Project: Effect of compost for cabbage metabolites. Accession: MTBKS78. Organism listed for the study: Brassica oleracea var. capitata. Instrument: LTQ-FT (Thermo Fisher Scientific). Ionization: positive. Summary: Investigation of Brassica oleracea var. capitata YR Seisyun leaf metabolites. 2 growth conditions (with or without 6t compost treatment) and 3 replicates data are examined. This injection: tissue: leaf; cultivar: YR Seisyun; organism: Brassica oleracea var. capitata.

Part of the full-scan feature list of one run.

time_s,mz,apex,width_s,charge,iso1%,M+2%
6,309.004,6.3e4,6,-,-,-
24,378.035,1.0e5,21,1,15,28
24,309.004,8.1e4,23,1,6,27
26,810.416,7.3e5,13,2,83,-
26,308.000,6.8e5,13,1,14,14
26,235.180,2.7e5,21,1,25,-
26,311.995,1.8e5,13,1,16,9
26,810.399,1.5e5,7,2,92,-
26,810.373,1.4e5,7,2,87,-
26,307.998,1.2e5,7,-,-,-
26,307.994,8.8e4,7,1,17,105
26,265.954,7.7e4,9,1,9,75
26,818.414,6.9e4,13,2,60,-
26,540.612,6.0e4,7,3,102,-
26,304.641,5.6e4,13,-,-,-
39,609.291,7.1e4,14,-,-,-
39,378.035,5.7e4,9,-,-,-
39,311.001,5.2e4,7,-,-,-
51,378.035,5.4e4,15,-,-,-
70,265.953,5.4e4,7,-,-,-
71,810.416,6.0e5,16,2,79,-
71,810.900,1.0e5,13,1,17,-
71,378.035,8.6e4,17,1,12,-
71,309.004,7.8e4,6,-,-,-
71,311.001,7.3e4,6,-,-,-
71,818.414,5.5e4,9,2,72,-
88,810.416,5.4e5,8,-,-,-
88,311.995,1.3e5,9,-,-,-
88,810.399,1.2e5,6,-,-,-
88,811.921,7.2e4,8,-,-,-
88,311.001,6.7e4,9,-,-,-
101,308.001,5.4e5,13,-,-,-
101,311.995,1.3e5,13,1,20,-
101,376.038,1.1e5,13,-,-,-
101,609.292,9.6e4,15,-,-,-
101,378.035,9.5e4,18,1,11,32
113,309.004,7.5e4,19,1,6,-
116,810.416,6.2e5,20,2,84,-
116,818.414,5.3e4,26,2,78,-
119,308.001,6.1e5,13,1,13,77
